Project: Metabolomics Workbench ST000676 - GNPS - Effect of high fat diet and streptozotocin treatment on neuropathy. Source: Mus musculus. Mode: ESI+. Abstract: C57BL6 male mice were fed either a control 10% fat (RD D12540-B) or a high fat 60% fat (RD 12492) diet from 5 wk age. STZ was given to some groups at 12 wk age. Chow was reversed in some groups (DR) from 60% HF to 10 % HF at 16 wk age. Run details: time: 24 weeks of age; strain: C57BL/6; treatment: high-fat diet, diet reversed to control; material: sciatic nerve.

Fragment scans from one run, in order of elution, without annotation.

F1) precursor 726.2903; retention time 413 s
Mz 708.5312 Int 605
Mz 585.5226 Int 5333
Mz 462.2971 Int 1219
Mz 390.2767 Int 1281
Mz 388.2607 Int 6479
Mz 339.2888 Int 9999
Mz 337.2736 Int 2405

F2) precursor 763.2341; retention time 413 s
Mz 186.0772 Int 1766
Mz 185.0755 Int 3355
Mz 184.0726 Int 9999
Mz 124.9991 Int 391

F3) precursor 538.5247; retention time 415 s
Mz 538.5178 Int 2312
Mz 520.5090 Int 9999
Mz 502.4954 Int 880
Mz 490.5021 Int 310
Mz 282.2775 Int 857
Mz 281.0496 Int 373
Mz 264.2681 Int 6430
Mz 252.2686 Int 519

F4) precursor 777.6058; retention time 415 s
Mz 759.5529 Int 702
Mz 636.5427 Int 6707
Mz 635.5394 Int 521
Mz 511.3012 Int 790
Mz 510.2982 Int 552
Mz 391.2800 Int 3661
Mz 390.2775 Int 6041
Mz 389.3036 Int 1243
Mz 388.2924 Int 9999
Mz 387.2889 Int 8315

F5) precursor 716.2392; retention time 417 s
Mz 601.5425 Int 2856
Mz 601.5075 Int 4233
Mz 575.5706 Int 3143
Mz 575.5014 Int 9999
Mz 377.2633 Int 4384
Mz 341.2841 Int 3957
Mz 340.2911 Int 3356
Mz 339.2874 Int 3313
Mz 326.2794 Int 1841
Mz 184.0730 Int 3555

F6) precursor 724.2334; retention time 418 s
Mz 718.5292 Int 1513
Mz 583.5054 Int 5749
Mz 580.5215 Int 1020
Mz 577.5206 Int 9999
Mz 484.2781 Int 2367
Mz 364.2598 Int 5519
Mz 361.2717 Int 7975
Mz 339.2942 Int 1234
Mz 335.2592 Int 1356
Mz 201.1632 Int 1251

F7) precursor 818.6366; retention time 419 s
Mz 760.5840 Int 4777
Mz 677.5499 Int 3996
Mz 633.5808 Int 9999
Mz 184.0731 Int 641

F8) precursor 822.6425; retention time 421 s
Mz 822.6346 Int 7577
Mz 804.6347 Int 9999
Mz 681.5714 Int 489
Mz 660.5901 Int 470
Mz 642.5793 Int 3767
Mz 626.5840 Int 345
Mz 624.5703 Int 2861
Mz 264.2677 Int 915

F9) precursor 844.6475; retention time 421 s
Mz 786.6008 Int 2942
Mz 659.5970 Int 9999
Mz 184.0721 Int 393

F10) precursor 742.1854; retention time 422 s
Mz 725.5033 Int 703
Mz 724.6086 Int 9999
Mz 627.5519 Int 903
Mz 627.5230 Int 1202
Mz 601.5146 Int 2043
Mz 580.5604 Int 923
Mz 562.5490 Int 3427
Mz 544.5466 Int 1543
Mz 532.5359 Int 562
Mz 264.2679 Int 1686

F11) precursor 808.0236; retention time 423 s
Mz 789.6457 Int 9999
Mz 749.5828 Int 345
Mz 749.5004 Int 405
Mz 645.6046 Int 612
Mz 627.5854 Int 4536
Mz 626.5859 Int 591
Mz 609.5779 Int 1329
Mz 263.2542 Int 1075
Mz 262.2527 Int 1539
Mz 184.0736 Int 1144

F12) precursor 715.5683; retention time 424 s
Mz 697.5373 Int 1246
Mz 574.5278 Int 7634
Mz 391.2813 Int 2004
Mz 390.2756 Int 1980
Mz 377.2645 Int 4504
Mz 376.2608 Int 5156
Mz 340.2933 Int 9999
Mz 339.2890 Int 9416
Mz 326.2771 Int 3511
Mz 325.2743 Int 3515

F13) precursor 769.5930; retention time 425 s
Mz 628.5369 Int 9999
Mz 627.5347 Int 1835
Mz 342.3088 Int 949
Mz 341.3054 Int 1033

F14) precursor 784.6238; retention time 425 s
Mz 782.5637 Int 443
Mz 766.6194 Int 9999
Mz 725.5035 Int 504
Mz 622.5807 Int 412
Mz 604.5666 Int 3604
Mz 588.5768 Int 357
Mz 586.5535 Int 3114
Mz 574.5532 Int 539
Mz 262.2525 Int 918
Mz 184.0731 Int 3962

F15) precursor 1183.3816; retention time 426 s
Mz 1183.3861 Int 9999
Mz 1177.7097 Int 936
Mz 1173.2620 Int 1143
Mz 1123.7247 Int 723
Mz 1120.6954 Int 1230
Mz 1120.3571 Int 3271
Mz 1087.3375 Int 906
Mz 1050.1871 Int 886
Mz 993.6501 Int 798
Mz 937.1093 Int 1001

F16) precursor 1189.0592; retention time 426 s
Mz 1189.0542 Int 1197
Mz 1183.7218 Int 3244
Mz 1183.3838 Int 9999
Mz 1177.7126 Int 1031
Mz 1173.2551 Int 812
Mz 1120.6921 Int 1069
Mz 1120.3524 Int 3842
Mz 1087.3396 Int 696
Mz 1050.1938 Int 549
Mz 937.1119 Int 625

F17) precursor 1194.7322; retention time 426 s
Mz 1194.7290 Int 1142
Mz 1189.3949 Int 798
Mz 1189.0548 Int 1723
Mz 1184.0581 Int 677
Mz 1183.7188 Int 3630
Mz 1183.3815 Int 9999
Mz 1177.7078 Int 807
Mz 1173.2655 Int 873
Mz 1120.6971 Int 901
Mz 1120.3628 Int 2820

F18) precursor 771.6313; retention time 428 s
Mz 630.5527 Int 9999
Mz 629.5479 Int 1051
Mz 628.5381 Int 304
Mz 184.0735 Int 1726

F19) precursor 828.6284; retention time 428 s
Mz 828.6371 Int 9999
Mz 810.6820 Int 3022
Mz 666.6375 Int 1068
Mz 648.6287 Int 1777
Mz 630.6156 Int 809
Mz 264.2688 Int 435

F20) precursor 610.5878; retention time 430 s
Mz 610.5853 Int 9999
Mz 592.5655 Int 4306
Mz 575.4930 Int 543
Mz 574.5570 Int 1103
Mz 562.5594 Int 352
Mz 534.5245 Int 345
Mz 282.2776 Int 203
Mz 264.2680 Int 1416
Mz 252.2657 Int 284
Mz 59.0624 Int 1616

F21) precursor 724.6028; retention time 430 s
Mz 724.6041 Int 8841
Mz 681.4829 Int 9999
Mz 583.5043 Int 1599
Mz 562.5703 Int 591
Mz 561.5224 Int 1269
Mz 386.2405 Int 549
Mz 364.2656 Int 814
Mz 361.2763 Int 924
Mz 264.2689 Int 910
Mz 164.0083 Int 959

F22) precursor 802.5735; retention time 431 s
Mz 802.5795 Int 9999
Mz 770.6030 Int 235
Mz 744.5864 Int 3188
Mz 742.5020 Int 184
Mz 661.5517 Int 507
Mz 640.6071 Int 204
Mz 522.3564 Int 433
Mz 413.3045 Int 1484
Mz 390.2755 Int 707
Mz 184.0728 Int 675

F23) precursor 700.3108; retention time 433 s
Mz 559.5182 Int 6414
Mz 434.2589 Int 2826
Mz 419.2582 Int 1388
Mz 390.2699 Int 4641
Mz 388.2637 Int 7682
Mz 364.2628 Int 1941
Mz 339.2905 Int 1874
Mz 313.2774 Int 5401
Mz 311.2560 Int 9999
Mz 264.2741 Int 1654

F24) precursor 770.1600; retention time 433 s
Mz 751.6307 Int 656
Mz 751.5984 Int 540
Mz 629.5482 Int 9820
Mz 628.5238 Int 559
Mz 184.0730 Int 9999

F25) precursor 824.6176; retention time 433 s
Mz 824.6207 Int 9999
Mz 806.6478 Int 2206
Mz 789.6340 Int 142
Mz 662.6083 Int 1545
Mz 644.5937 Int 1644
Mz 626.5873 Int 646
Mz 574.5576 Int 290
Mz 562.5616 Int 142
Mz 264.2664 Int 249
Mz 184.0727 Int 1048

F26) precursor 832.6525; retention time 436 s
Mz 832.6461 Int 9965
Mz 814.6483 Int 5288
Mz 774.5997 Int 9999
Mz 652.6049 Int 1993
Mz 647.5961 Int 3340
Mz 634.5878 Int 319
Mz 264.2688 Int 802
Mz 184.0724 Int 1268

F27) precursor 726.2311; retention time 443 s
Mz 708.5754 Int 602
Mz 585.5188 Int 3611
Mz 462.2998 Int 1507
Mz 392.2820 Int 314
Mz 390.2790 Int 1430
Mz 388.2614 Int 5171
Mz 339.2860 Int 9999
Mz 337.2841 Int 498
Mz 337.2674 Int 1038
Mz 335.2526 Int 580

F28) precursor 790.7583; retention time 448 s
Mz 788.1015 Int 1597
Mz 610.5925 Int 312
Mz 605.5496 Int 1528
Mz 264.2669 Int 475
Mz 186.0771 Int 2898
Mz 185.0754 Int 5498
Mz 184.0727 Int 9999
Mz 124.9997 Int 606

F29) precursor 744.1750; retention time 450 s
Mz 629.5428 Int 1384
Mz 605.5657 Int 1696
Mz 605.5425 Int 339
Mz 603.5818 Int 1016
Mz 603.5337 Int 9999
Mz 537.5485 Int 639
Mz 406.2988 Int 556
Mz 392.2782 Int 728
Mz 339.2723 Int 508
Mz 184.0726 Int 4337

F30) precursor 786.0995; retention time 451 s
Mz 768.6340 Int 6251
Mz 767.6425 Int 1760
Mz 624.5959 Int 344
Mz 623.6154 Int 375
Mz 606.5817 Int 1709
Mz 605.5972 Int 583
Mz 588.5702 Int 1297
Mz 264.2675 Int 590
Mz 184.0726 Int 9999

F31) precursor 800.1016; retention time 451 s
Mz 789.6195 Int 956
Mz 788.6126 Int 1121
Mz 782.6513 Int 2190
Mz 781.6411 Int 1592
Mz 764.6368 Int 932
Mz 638.6060 Int 9999
Mz 620.5935 Int 6098
Mz 619.5912 Int 563
Mz 601.5724 Int 624
Mz 184.0724 Int 3120

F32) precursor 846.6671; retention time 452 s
Mz 788.6152 Int 6674
Mz 661.6112 Int 9999
Mz 184.0727 Int 659

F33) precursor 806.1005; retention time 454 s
Mz 806.1121 Int 651
Mz 665.5643 Int 433
Mz 664.5710 Int 1662
Mz 537.3193 Int 473
Mz 415.3182 Int 615
Mz 414.3058 Int 2909
Mz 413.3034 Int 2255
Mz 393.2958 Int 1265
Mz 392.2902 Int 1792
Mz 184.0726 Int 9999

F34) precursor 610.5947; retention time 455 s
Mz 593.5108 Int 1118
Mz 575.5022 Int 9999
Mz 339.2892 Int 4790
Mz 337.2737 Int 1714
Mz 313.2729 Int 1825
Mz 311.2581 Int 3967

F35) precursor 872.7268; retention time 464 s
Mz 814.6337 Int 5139
Mz 687.6273 Int 9999
Mz 184.0727 Int 887

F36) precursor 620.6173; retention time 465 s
Mz 602.5866 Int 8524
Mz 590.5860 Int 2737
Mz 356.3528 Int 540
Mz 282.2788 Int 1560
Mz 264.2681 Int 9999
Mz 252.2672 Int 2383

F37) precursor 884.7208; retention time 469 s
Mz 884.7333 Int 9999
Mz 826.6586 Int 843
Mz 808.6573 Int 877
Mz 730.5707 Int 366
Mz 628.5973 Int 113
Mz 621.6033 Int 225
Mz 620.5938 Int 225
Mz 613.4749 Int 168
Mz 515.2826 Int 102
Mz 184.0685 Int 194

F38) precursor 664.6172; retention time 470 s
Mz 664.6223 Int 2529
Mz 646.6113 Int 9999
Mz 628.6004 Int 2951
Mz 616.5943 Int 834
Mz 608.3906 Int 986
Mz 552.3319 Int 1368
Mz 551.3261 Int 504
Mz 496.2668 Int 1064
Mz 264.2667 Int 2469
Mz 252.2682 Int 871

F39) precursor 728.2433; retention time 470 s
Mz 587.5720 Int 485
Mz 587.5400 Int 3376
Mz 462.3124 Int 764
Mz 392.2809 Int 440
Mz 390.2769 Int 5083
Mz 339.2893 Int 9999
Mz 338.2266 Int 327
Mz 337.2591 Int 408
Mz 292.2953 Int 418

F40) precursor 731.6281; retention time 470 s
Mz 713.5674 Int 1455
Mz 590.5584 Int 8104
Mz 589.5554 Int 895
Mz 463.3015 Int 1481
Mz 462.2976 Int 1132
Mz 393.2960 Int 8064
Mz 392.2921 Int 8183
Mz 340.2927 Int 9616
Mz 339.2888 Int 9999
Mz 308.3019 Int 1033

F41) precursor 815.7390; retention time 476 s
Mz 813.0854 Int 882
Mz 797.6755 Int 3122
Mz 635.6149 Int 556
Mz 617.6052 Int 387
Mz 186.0770 Int 1770
Mz 185.0755 Int 4422
Mz 184.0724 Int 9999
Mz 124.9993 Int 354

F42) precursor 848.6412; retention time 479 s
Mz 848.6475 Int 9999
Mz 790.6292 Int 3349
Mz 707.5959 Int 110
Mz 663.6167 Int 1429
Mz 662.6188 Int 217
Mz 661.6151 Int 112
Mz 184.0734 Int 384

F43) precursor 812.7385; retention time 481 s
Mz 794.6776 Int 9999
Mz 650.6435 Int 7915
Mz 632.6298 Int 6865
Mz 631.6199 Int 1012
Mz 630.6185 Int 502
Mz 614.6149 Int 1113
Mz 264.2656 Int 492
Mz 263.2553 Int 608
Mz 262.2525 Int 694
Mz 184.0724 Int 507

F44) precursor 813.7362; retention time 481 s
Mz 811.0869 Int 1116
Mz 795.6776 Int 3102
Mz 651.6479 Int 2208
Mz 650.6422 Int 408
Mz 633.6364 Int 1436
Mz 632.6293 Int 364
Mz 184.0727 Int 9999
Mz 124.9999 Int 550

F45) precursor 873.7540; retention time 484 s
Mz 815.6979 Int 9999
Mz 688.6276 Int 3308
Mz 184.0721 Int 1317

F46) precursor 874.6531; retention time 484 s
Mz 874.6624 Int 5800
Mz 816.6484 Int 9999
Mz 689.6425 Int 8222
Mz 184.0723 Int 865

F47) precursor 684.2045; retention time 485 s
Mz 684.2029 Int 9999
Mz 651.1477 Int 115
Mz 489.0590 Int 298
Mz 429.0898 Int 2558
Mz 355.0715 Int 984
Mz 341.0125 Int 1614
Mz 281.0544 Int 391
Mz 266.9970 Int 168
Mz 221.0837 Int 339
Mz 207.0255 Int 323

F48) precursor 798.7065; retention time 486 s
Mz 780.6705 Int 9999
Mz 636.6279 Int 709
Mz 618.6180 Int 4428
Mz 600.6063 Int 1411
Mz 264.2682 Int 2013

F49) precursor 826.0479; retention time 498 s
Mz 807.6893 Int 9999
Mz 766.6097 Int 1171
Mz 664.6600 Int 530
Mz 663.6422 Int 502
Mz 645.6298 Int 4337
Mz 644.6343 Int 602
Mz 642.6118 Int 537
Mz 627.6259 Int 1020
Mz 263.2570 Int 664
Mz 262.2528 Int 1150

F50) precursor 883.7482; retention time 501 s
Mz 883.7396 Int 9999
Mz 838.7042 Int 751
Mz 823.5657 Int 532
Mz 820.6959 Int 1058
Mz 813.7024 Int 702
Mz 795.6933 Int 1220
Mz 704.6251 Int 483
Mz 686.6130 Int 640
Mz 658.6442 Int 339
Mz 633.6367 Int 408

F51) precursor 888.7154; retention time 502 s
Mz 888.7117 Int 9999
Mz 830.6584 Int 4477
Mz 703.6574 Int 1841
Mz 689.6332 Int 155
Mz 184.0723 Int 644

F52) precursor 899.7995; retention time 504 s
Mz 899.7982 Int 9999
Mz 841.7073 Int 688
Mz 812.6985 Int 2363
Mz 794.6794 Int 4841
Mz 714.6533 Int 260
Mz 650.6343 Int 206
Mz 632.6326 Int 1682
Mz 614.6200 Int 395
Mz 264.2689 Int 355
Mz 88.1127 Int 333

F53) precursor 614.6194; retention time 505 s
Mz 614.6222 Int 9999
Mz 597.5513 Int 260
Mz 579.5297 Int 4636
Mz 341.3040 Int 1654
Mz 327.2867 Int 387
Mz 313.2732 Int 1750
Mz 264.2682 Int 5253

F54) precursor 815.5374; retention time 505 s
Mz 813.0980 Int 2128
Mz 797.6915 Int 7804
Mz 653.6604 Int 569
Mz 635.6450 Int 1189
Mz 634.6409 Int 566
Mz 185.1676 Int 518
Mz 184.9611 Int 670
Mz 184.8569 Int 762
Mz 184.0728 Int 9999
Mz 125.0002 Int 863

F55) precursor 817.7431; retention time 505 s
Mz 815.0968 Int 1081
Mz 799.6946 Int 1938
Mz 186.0775 Int 2162
Mz 185.0760 Int 5136
Mz 184.0730 Int 9999
Mz 125.0000 Int 448

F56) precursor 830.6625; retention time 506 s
Mz 830.6696 Int 9999
Mz 813.6983 Int 357
Mz 812.6904 Int 239
Mz 795.6879 Int 268
Mz 668.6526 Int 7182
Mz 650.6426 Int 3276
Mz 632.6316 Int 346
Mz 184.0732 Int 1555

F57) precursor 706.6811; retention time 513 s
Mz 706.6829 Int 551
Mz 689.5676 Int 1615
Mz 671.5522 Int 497
Mz 601.5161 Int 5098
Mz 573.4821 Int 9999
Mz 435.3470 Int 7259
Mz 409.3304 Int 8883
Mz 407.3139 Int 4684
Mz 263.2380 Int 647
Mz 184.0732 Int 955

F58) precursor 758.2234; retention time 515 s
Mz 758.2225 Int 9999
Mz 617.5900 Int 521
Mz 503.1060 Int 857
Mz 429.0884 Int 721
Mz 415.0423 Int 655
Mz 341.0223 Int 477
Mz 339.2887 Int 686
Mz 281.0505 Int 1179
Mz 221.0823 Int 298
Mz 184.0713 Int 609

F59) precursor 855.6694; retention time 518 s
Mz 855.6707 Int 9999
Mz 845.6668 Int 155
Mz 844.6786 Int 4887
Mz 807.5912 Int 487
Mz 796.5895 Int 265
Mz 714.6460 Int 4423
Mz 713.6414 Int 450
Mz 683.5944 Int 366
Mz 184.0728 Int 832

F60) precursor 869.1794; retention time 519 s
Mz 869.1743 Int 8347
Mz 867.6573 Int 6139
Mz 866.6655 Int 9999
Mz 845.6796 Int 7481
Mz 844.6778 Int 8325
Mz 809.5917 Int 5143
Mz 685.5993 Int 2373
Mz 684.5892 Int 1226
Mz 683.5930 Int 1811
Mz 184.0728 Int 6537

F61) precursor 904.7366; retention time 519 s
Mz 904.7341 Int 3921
Mz 846.6848 Int 9999
Mz 845.6779 Int 1389
Mz 184.0734 Int 593

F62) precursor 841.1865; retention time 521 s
Mz 837.6811 Int 9999
Mz 822.7183 Int 5113
Mz 815.6935 Int 5574
Mz 781.6264 Int 4856
Mz 778.6109 Int 1797
Mz 678.6743 Int 5389
Mz 661.6696 Int 1739
Mz 660.6582 Int 8622
Mz 657.6349 Int 2802
Mz 184.0723 Int 5559

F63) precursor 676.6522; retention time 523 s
Mz 676.6566 Int 9999
Mz 674.5061 Int 88
Mz 658.6458 Int 2091
Mz 646.6485 Int 644
Mz 578.5341 Int 74
Mz 412.4140 Int 119
Mz 292.2994 Int 328
Mz 282.2797 Int 220
Mz 264.2678 Int 1361
Mz 252.2676 Int 264

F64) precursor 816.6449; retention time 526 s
Mz 675.6271 Int 9999
Mz 185.0757 Int 473
Mz 184.0731 Int 3390

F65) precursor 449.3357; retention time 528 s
Mz 449.3380 Int 9999
Mz 368.3321 Int 235
Mz 336.1873 Int 1155
Mz 59.0624 Int 5683

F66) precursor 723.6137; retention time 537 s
Mz 706.4987 Int 5378
Mz 705.6872 Int 2269
Mz 663.4557 Int 9999
Mz 625.5248 Int 900
Mz 607.3933 Int 3067
Mz 551.4989 Int 1302
Mz 551.3289 Int 1021
Mz 550.4960 Int 1231
Mz 495.2560 Int 1901
Mz 59.0626 Int 2777

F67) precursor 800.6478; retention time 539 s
Mz 800.6538 Int 9999
Mz 782.6522 Int 2971
Mz 659.6385 Int 391
Mz 659.6027 Int 663
Mz 638.6016 Int 421
Mz 620.5981 Int 1108
Mz 602.5845 Int 838
Mz 411.3887 Int 693
Mz 409.3645 Int 383
Mz 264.2652 Int 447

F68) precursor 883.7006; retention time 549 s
Mz 883.6964 Int 2942
Mz 873.7133 Int 516
Mz 872.7103 Int 9999
Mz 835.6190 Int 966
Mz 711.6241 Int 555
Mz 184.0726 Int 837

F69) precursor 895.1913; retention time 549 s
Mz 895.1915 Int 4553
Mz 891.8390 Int 364
Mz 836.6186 Int 3424
Mz 835.6182 Int 9999
Mz 712.6279 Int 1709
Mz 711.6256 Int 7547
Mz 690.6489 Int 446
Mz 689.6378 Int 2721
Mz 146.9809 Int 934

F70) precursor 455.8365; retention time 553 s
Mz 455.8315 Int 5239
Mz 407.3228 Int 1431
Mz 321.2090 Int 9999

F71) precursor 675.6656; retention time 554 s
Mz 675.6647 Int 1138
Mz 658.6385 Int 351
Mz 640.6268 Int 9999
Mz 360.3515 Int 2331

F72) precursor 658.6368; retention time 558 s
Mz 658.6400 Int 1446
Mz 640.6277 Int 9999
Mz 360.3516 Int 1365

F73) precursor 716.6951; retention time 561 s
Mz 716.6922 Int 7898
Mz 699.4860 Int 949
Mz 601.5139 Int 9999
Mz 575.5331 Int 860
Mz 575.5079 Int 2199
Mz 575.4845 Int 574
Mz 378.2773 Int 1551
Mz 339.3010 Int 577
Mz 339.2811 Int 1249
Mz 59.0635 Int 1068

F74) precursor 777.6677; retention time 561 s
Mz 777.6656 Int 9999
Mz 662.6219 Int 422
Mz 636.5432 Int 506
Mz 605.5633 Int 314
Mz 605.5246 Int 426
Mz 592.5206 Int 422
Mz 573.4818 Int 349
Mz 522.4559 Int 458
Mz 385.2693 Int 501
Mz 59.0632 Int 388

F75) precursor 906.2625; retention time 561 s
Mz 906.2593 Int 9999
Mz 898.7346 Int 289
Mz 894.6993 Int 574
Mz 870.7744 Int 229
Mz 847.6920 Int 804
Mz 429.0893 Int 1293
Mz 355.0692 Int 936
Mz 341.0193 Int 363
Mz 281.0501 Int 236
Mz 221.0833 Int 254

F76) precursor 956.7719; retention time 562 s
Mz 898.7280 Int 9999
Mz 896.6896 Int 434
Mz 896.6415 Int 812
Mz 873.7088 Int 1182
Mz 184.0726 Int 479

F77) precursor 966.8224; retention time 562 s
Mz 966.8365 Int 7895
Mz 948.8167 Int 9999
Mz 548.5394 Int 2135
Mz 530.5303 Int 367
Mz 264.2681 Int 671

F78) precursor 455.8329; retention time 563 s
Mz 455.8313 Int 4875
Mz 438.4458 Int 347
Mz 414.2734 Int 405
Mz 407.3182 Int 2064
Mz 321.2101 Int 9999
Mz 86.0961 Int 313

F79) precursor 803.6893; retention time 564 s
Mz 803.6847 Int 9999
Mz 743.6157 Int 130
Mz 688.6360 Int 431
Mz 662.6196 Int 1082
Mz 641.6230 Int 242
Mz 623.6283 Int 112
Mz 413.2662 Int 1334
Mz 339.2915 Int 93
Mz 184.0721 Int 470
Mz 59.0626 Int 316

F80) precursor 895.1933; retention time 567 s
Mz 895.1876 Int 4133
Mz 859.7643 Int 990
Mz 836.6210 Int 2593
Mz 835.6200 Int 9999
Mz 712.6271 Int 1369
Mz 711.6266 Int 7877
Mz 689.6421 Int 2626
Mz 577.5118 Int 814
Mz 576.5044 Int 518
Mz 146.9814 Int 880

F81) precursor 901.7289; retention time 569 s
Mz 901.7349 Int 9999
Mz 894.6944 Int 1426
Mz 884.7853 Int 166
Mz 849.6312 Int 154
Mz 835.6219 Int 133
Mz 819.6427 Int 165
Mz 716.6606 Int 174
Mz 602.5152 Int 174
Mz 601.5114 Int 277
Mz 184.0728 Int 503

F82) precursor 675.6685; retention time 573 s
Mz 640.6277 Int 9999
Mz 577.5152 Int 377
Mz 360.3525 Int 1299

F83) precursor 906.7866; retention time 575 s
Mz 906.7789 Int 9999
Mz 871.7766 Int 853
Mz 848.7037 Int 359
Mz 633.5077 Int 1337
Mz 615.5275 Int 363
Mz 607.4956 Int 912
Mz 605.5382 Int 182
Mz 603.5337 Int 229
Mz 589.5101 Int 348
Mz 577.5180 Int 1356

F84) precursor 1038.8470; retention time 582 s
Mz 1020.8821 Int 9999
Mz 640.6222 Int 1099
Mz 638.6075 Int 1394
Mz 620.5972 Int 2817
Mz 612.5938 Int 1635
Mz 602.5853 Int 1123
Mz 577.5179 Int 2567
Mz 401.2902 Int 673
Mz 339.2893 Int 1018
Mz 313.2747 Int 1146

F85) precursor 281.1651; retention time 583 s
Mz 281.1646 Int 2401
Mz 207.0900 Int 2024
Mz 206.0874 Int 738
Mz 205.0853 Int 413
Mz 151.0275 Int 9999
Mz 150.0257 Int 8612
Mz 149.0220 Int 6371
Mz 121.0280 Int 334

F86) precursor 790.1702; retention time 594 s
Mz 787.0892 Int 444
Mz 772.7595 Int 330
Mz 675.6202 Int 411
Mz 605.5493 Int 7592
Mz 547.4781 Int 463
Mz 519.4574 Int 361
Mz 186.0757 Int 378
Mz 185.0725 Int 1429
Mz 184.0724 Int 9999
Mz 125.0006 Int 363

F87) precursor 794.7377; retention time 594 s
Mz 577.5087 Int 5477
Mz 551.4935 Int 4860
Mz 550.4889 Int 3881
Mz 549.4782 Int 8326
Mz 548.4741 Int 6209
Mz 523.4608 Int 9508
Mz 522.4578 Int 8924
Mz 521.4477 Int 9999
Mz 520.4419 Int 6700
Mz 495.4327 Int 3649

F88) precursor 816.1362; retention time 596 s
Mz 184.0720 Int 9999
Mz 124.9972 Int 340

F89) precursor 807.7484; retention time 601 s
Mz 562.4878 Int 5600
Mz 552.5052 Int 6537
Mz 551.5014 Int 2939
Mz 548.4741 Int 6567
Mz 547.4685 Int 3193
Mz 536.4737 Int 9999
Mz 535.4705 Int 5527
Mz 534.4569 Int 7907
Mz 533.4528 Int 3678
Mz 510.4595 Int 2838

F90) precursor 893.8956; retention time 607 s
Mz 876.7654 Int 1426
Mz 858.7258 Int 1454
Mz 825.6950 Int 2191
Mz 711.6545 Int 1090
Mz 620.5223 Int 1345
Mz 578.5214 Int 1299
Mz 550.4996 Int 1061
Mz 549.4861 Int 2663
Mz 89.1156 Int 3464
Mz 88.1125 Int 9999

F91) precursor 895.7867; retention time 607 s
Mz 878.7290 Int 2941
Mz 836.6205 Int 1892
Mz 712.6281 Int 920
Mz 624.5090 Int 3020
Mz 623.5061 Int 1495
Mz 622.4872 Int 3128
Mz 621.4899 Int 1353
Mz 550.4894 Int 9999
Mz 549.4860 Int 7035
Mz 311.2353 Int 690

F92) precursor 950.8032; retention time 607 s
Mz 950.7996 Int 9999
Mz 763.6727 Int 227
Mz 605.5383 Int 243
Mz 604.5278 Int 143
Mz 603.5320 Int 1086
Mz 509.3815 Int 400
Mz 493.3863 Int 1066
Mz 465.3908 Int 226
Mz 463.3793 Int 159
Mz 184.0705 Int 156

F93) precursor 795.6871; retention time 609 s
Mz 578.5217 Int 1472
Mz 552.5043 Int 2479
Mz 551.5032 Int 1045
Mz 550.4902 Int 7232
Mz 549.4873 Int 3122
Mz 524.4758 Int 5424
Mz 523.4706 Int 2906
Mz 522.4593 Int 9999
Mz 521.4552 Int 5290
Mz 496.4428 Int 1291

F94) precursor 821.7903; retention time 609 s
Mz 576.5047 Int 7729
Mz 575.5017 Int 5043
Mz 550.4883 Int 9999
Mz 549.4850 Int 8022
Mz 548.4733 Int 9315
Mz 547.4702 Int 7089
Mz 524.4733 Int 5146
Mz 523.4705 Int 3620
Mz 522.4589 Int 5400
Mz 521.4552 Int 3730

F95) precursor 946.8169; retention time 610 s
Mz 929.7579 Int 2361
Mz 649.5179 Int 2226
Mz 647.5024 Int 2790
Mz 625.5170 Int 1432
Mz 601.5192 Int 9999
Mz 599.5018 Int 519
Mz 339.2888 Int 380
Mz 311.2375 Int 458

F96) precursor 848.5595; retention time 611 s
Mz 831.7359 Int 3598
Mz 577.5088 Int 8285
Mz 576.5055 Int 9999
Mz 575.4959 Int 8822
Mz 574.4905 Int 7978
Mz 573.4885 Int 3259
Mz 551.4936 Int 6166
Mz 550.4902 Int 7743
Mz 549.4819 Int 6616
Mz 548.4758 Int 5414

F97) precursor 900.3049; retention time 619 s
Mz 900.3073 Int 1745
Mz 883.7657 Int 3869
Mz 882.7609 Int 4262
Mz 626.5209 Int 1575
Mz 604.5374 Int 2782
Mz 603.5309 Int 5694
Mz 602.5212 Int 6945
Mz 601.5162 Int 9999
Mz 600.5052 Int 7688
Mz 599.5010 Int 3546

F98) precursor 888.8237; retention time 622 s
Mz 871.7615 Int 6385
Mz 617.5457 Int 1767
Mz 603.5262 Int 7177
Mz 602.5205 Int 5824
Mz 601.5104 Int 4664
Mz 600.5121 Int 1728
Mz 591.5263 Int 8206
Mz 590.5209 Int 7010
Mz 589.5114 Int 9999
Mz 588.5062 Int 6445

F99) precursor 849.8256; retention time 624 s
Mz 832.7469 Int 1534
Mz 604.5374 Int 2130
Mz 578.5189 Int 6220
Mz 577.5159 Int 5668
Mz 576.5046 Int 9999
Mz 575.5006 Int 7607
Mz 552.5044 Int 5014
Mz 551.5012 Int 3960
Mz 550.4888 Int 6376
Mz 549.4857 Int 5063

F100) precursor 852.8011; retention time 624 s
Mz 581.5312 Int 2233
Mz 580.5270 Int 3491
Mz 579.5179 Int 8254
Mz 578.5132 Int 9999
Mz 577.5095 Int 6259
Mz 576.5030 Int 3286
Mz 554.5117 Int 2281
Mz 553.5034 Int 3817
Mz 552.4991 Int 4284
Mz 551.4941 Int 3196
